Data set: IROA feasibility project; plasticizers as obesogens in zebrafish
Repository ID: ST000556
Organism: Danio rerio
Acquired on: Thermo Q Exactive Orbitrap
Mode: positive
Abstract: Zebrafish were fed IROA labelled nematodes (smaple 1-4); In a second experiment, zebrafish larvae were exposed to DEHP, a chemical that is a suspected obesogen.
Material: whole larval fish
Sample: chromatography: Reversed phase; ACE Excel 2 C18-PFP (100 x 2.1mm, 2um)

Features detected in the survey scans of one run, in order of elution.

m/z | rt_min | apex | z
422.327 | 16.63 | 6.9e4 | -
90.526 | 16.63 | 6.5e4 | -
449.337 | 16.63 | 3.9e4 | 1
113.132 | 16.64 | 4.3e4 | -
190.050 | 16.65 | 3.9e4 | -
90.526 | 16.66 | 7.8e4 | -
633.151 | 16.70 | 2.0e5 | 1
223.063 | 16.70 | 1.5e5 | -
445.120 | 16.70 | 9.8e4 | 1
402.357 | 16.70 | 5.8e4 | 1
371.100 | 16.70 | 1.7e5 | 1
130.061 | 16.76 | 4.4e4 | -
216.922 | 16.80 | 6.4e4 | -
226.951 | 16.82 | 8.1e4 | -
721.573 | 16.84 | 6.1e4 | -
156.042 | 16.84 | 1.7e5 | -
225.135 | 16.84 | 5.5e4 | -
248.170 | 16.85 | 1.3e5 | -
81.520 | 16.86 | 5.0e4 | -
330.204 | 16.88 | 8.4e4 | -
90.977 | 16.88 | 1.7e5 | -
94.065 | 16.89 | 9.5e4 | -
123.092 | 16.89 | 1.4e5 | -
74.096 | 16.89 | 8.0e4 | -
126.077 | 16.89 | 5.2e4 | -
71.060 | 16.89 | 7.2e4 | -
122.096 | 16.89 | 5.1e4 | -
146.980 | 16.90 | 2.2e5 | -
108.081 | 16.90 | 9.6e4 | -
194.118 | 16.90 | 7.4e4 | -
111.066 | 16.90 | 1.5e5 | -
139.097 | 16.90 | 4.1e4 | -
122.547 | 16.91 | 1.1e5 | -
206.140 | 16.91 | 5.6e4 | -
104.107 | 16.93 | 1.4e5 | -
806.565 | 16.93 | 8.1e4 | 1
699.593 | 16.93 | 7.6e4 | -
141.102 | 16.93 | 5.2e4 | -
88.076 | 16.93 | 2.0e5 | -
769.552 | 16.93 | 5.8e4 | -
167.100 | 16.94 | 7.7e4 | -
141.072 | 16.94 | 4.8e4 | -
289.177 | 16.94 | 4.5e4 | -
114.091 | 16.96 | 5.0e4 | -
81.520 | 16.96 | 4.4e4 | -
72.081 | 16.99 | 7.9e4 | -
119.090 | 16.99 | 6.5e4 | -
838.509 | 16.99 | 4.6e4 | -
165.113 | 16.99 | 2.4e5 | -
177.113 | 16.99 | 7.0e4 | -
353.218 | 17.00 | 6.4e4 | -
133.076 | 17.00 | 6.1e4 | -
112.087 | 17.01 | 2.9e5 | -
151.098 | 17.01 | 1.3e5 | -
86.060 | 17.01 | 8.6e4 | -
115.086 | 17.01 | 8.2e4 | -
175.098 | 17.01 | 6.5e4 | -
142.098 | 17.01 | 6.3e4 | -
129.066 | 17.01 | 5.9e4 | -
119.081 | 17.01 | 4.1e4 | -
127.086 | 17.02 | 7.8e4 | -
141.079 | 17.02 | 6.2e4 | -
76.039 | 17.02 | 5.8e4 | -
73.052 | 17.02 | 2.4e5 | -
97.052 | 17.02 | 1.6e5 | -
154.098 | 17.02 | 1.3e5 | -
114.068 | 17.02 | 1.2e5 | -
165.078 | 17.02 | 1.1e5 | -
169.085 | 17.02 | 7.0e4 | -
187.097 | 17.02 | 5.7e4 | -
162.090 | 17.02 | 1.4e5 | -
147.067 | 17.02 | 1.4e5 | -
121.051 | 17.02 | 8.6e4 | -
150.103 | 17.02 | 8.0e4 | -
145.051 | 17.02 | 4.3e4 | -
117.066 | 17.03 | 2.4e5 | -
200.093 | 17.03 | 2.4e5 | -
100.063 | 17.03 | 2.3e5 | -
138.102 | 17.03 | 2.1e5 | -
178.084 | 17.03 | 1.5e5 | -
81.025 | 17.03 | 1.3e5 | -
100.052 | 17.03 | 1.0e5 | -
106.040 | 17.03 | 1.0e5 | -
139.074 | 17.03 | 9.5e4 | -
188.092 | 17.03 | 6.7e4 | -
181.108 | 17.03 | 6.2e4 | -
233.127 | 17.03 | 3.9e4 | -
152.082 | 17.03 | 2.4e5 | -
150.090 | 17.03 | 7.3e4 | -
164.082 | 17.03 | 4.7e4 | -
136.050 | 17.04 | 2.8e5 | 1
80.050 | 17.04 | 2.7e5 | -
177.077 | 17.04 | 1.1e5 | -
119.060 | 17.04 | 9.9e4 | -
146.071 | 17.04 | 9.4e4 | -
72.068 | 17.04 | 4.9e4 | -
193.103 | 17.04 | 4.8e4 | -
109.040 | 17.04 | 1.9e5 | -
115.050 | 17.04 | 1.4e5 | -
139.069 | 17.04 | 7.9e4 | -
122.047 | 17.04 | 2.4e5 | -
214.109 | 17.04 | 5.6e4 | -
101.059 | 17.04 | 5.1e4 | -
174.030 | 17.05 | 5.9e4 | -
190.084 | 17.05 | 3.8e4 | -
109.063 | 17.05 | 3.1e5 | 1
215.116 | 17.05 | 2.7e5 | -
159.066 | 17.05 | 2.6e5 | -
161.094 | 17.05 | 2.0e5 | -
135.066 | 17.05 | 1.4e5 | -
194.116 | 17.05 | 9.4e4 | -
183.064 | 17.05 | 6.3e4 | -
83.041 | 17.05 | 5.0e4 | -
199.085 | 17.05 | 1.8e5 | -
112.050 | 17.05 | 1.2e5 | -
107.031 | 17.05 | 1.1e5 | -
137.094 | 17.05 | 7.3e4 | -
94.040 | 17.05 | 7.1e4 | -
174.026 | 17.05 | 6.1e4 | -
99.081 | 17.06 | 7.1e4 | -
141.066 | 17.06 | 5.2e4 | -
166.085 | 17.06 | 1.7e5 | -
164.101 | 17.06 | 1.1e5 | -
122.067 | 17.06 | 1.1e5 | -
123.115 | 17.06 | 7.5e4 | -
117.032 | 17.06 | 3.9e4 | -
191.092 | 17.06 | 2.4e5 | -
81.026 | 17.06 | 1.4e5 | -
137.058 | 17.06 | 6.6e4 | -
99.031 | 17.06 | 4.3e4 | -
82.042 | 17.07 | 2.1e5 | -
104.037 | 17.07 | 2.0e5 | -
173.082 | 17.07 | 1.6e5 | -
176.093 | 17.07 | 5.1e4 | -
175.086 | 17.08 | 1.9e5 | -
91.029 | 17.08 | 1.3e5 | -
85.053 | 17.08 | 7.8e4 | -
134.061 | 17.08 | 1.6e5 | -
180.089 | 17.08 | 1.4e5 | -
120.068 | 17.08 | 1.2e5 | -
248.113 | 17.08 | 8.6e4 | -
176.042 | 17.08 | 4.0e4 | -
166.061 | 17.09 | 2.0e5 | -
168.089 | 17.09 | 1.6e5 | -
113.060 | 17.09 | 4.7e4 | -
148.074 | 17.09 | 2.6e5 | -
225.098 | 17.09 | 9.3e4 | -
122.084 | 17.09 | 6.5e4 | -
127.064 | 17.09 | 5.5e4 | -
166.108 | 17.11 | 1.3e5 | -
150.066 | 17.11 | 2.3e5 | -
149.037 | 17.11 | 9.7e4 | -
135.038 | 17.11 | 7.6e4 | -
161.030 | 17.11 | 7.3e4 | -
107.033 | 17.11 | 6.9e4 | -
178.112 | 17.11 | 4.3e4 | -
93.032 | 17.11 | 4.2e4 | -
109.065 | 17.11 | 2.6e5 | -
177.102 | 17.11 | 1.4e5 | -
107.090 | 17.11 | 8.0e4 | -
133.104 | 17.11 | 5.7e4 | -
191.112 | 17.11 | 5.6e4 | -
179.157 | 17.11 | 4.8e4 | -
127.050 | 17.11 | 4.5e4 | -
81.064 | 17.12 | 1.4e5 | -
108.186 | 17.12 | 4.0e4 | -
181.099 | 17.12 | 5.0e4 | -
99.051 | 17.12 | 1.4e5 | -
123.043 | 17.13 | 1.5e5 | -
149.032 | 17.13 | 1.3e5 | -
179.154 | 17.13 | 4.1e4 | -
178.112 | 17.14 | 4.0e4 | -
163.089 | 17.15 | 1.2e5 | -
120.090 | 17.15 | 4.3e4 | -
207.087 | 17.15 | 1.2e5 | -
94.076 | 17.15 | 8.7e4 | -
125.034 | 17.15 | 8.4e4 | -
152.105 | 17.15 | 4.2e4 | -
189.108 | 17.15 | 4.1e4 | -
71.037 | 17.16 | 1.2e5 | -
84.064 | 17.16 | 1.6e5 | -
124.076 | 17.17 | 1.9e5 | -
109.066 | 17.18 | 4.7e4 | -
151.082 | 17.18 | 4.3e4 | -
175.098 | 17.18 | 1.4e5 | -
149.132 | 17.18 | 1.2e5 | -
95.050 | 17.18 | 1.2e5 | -
137.086 | 17.21 | 9.9e4 | -
153.077 | 17.23 | 4.4e4 | -
161.135 | 17.24 | 1.1e5 | -
85.052 | 17.25 | 4.2e4 | -
84.068 | 17.27 | 2.6e5 | 1
118.052 | 17.27 | 5.2e4 | -
135.037 | 17.30 | 1.5e5 | 1
94.029 | 17.30 | 4.7e4 | -
161.139 | 17.31 | 5.1e4 | -
86.024 | 17.32 | 1.8e5 | -
85.035 | 17.34 | 4.9e4 | -
70.029 | 17.38 | 7.7e4 | -
81.041 | 17.38 | 5.4e4 | -
135.122 | 17.40 | 5.0e4 | -
85.035 | 17.44 | 5.8e4 | -
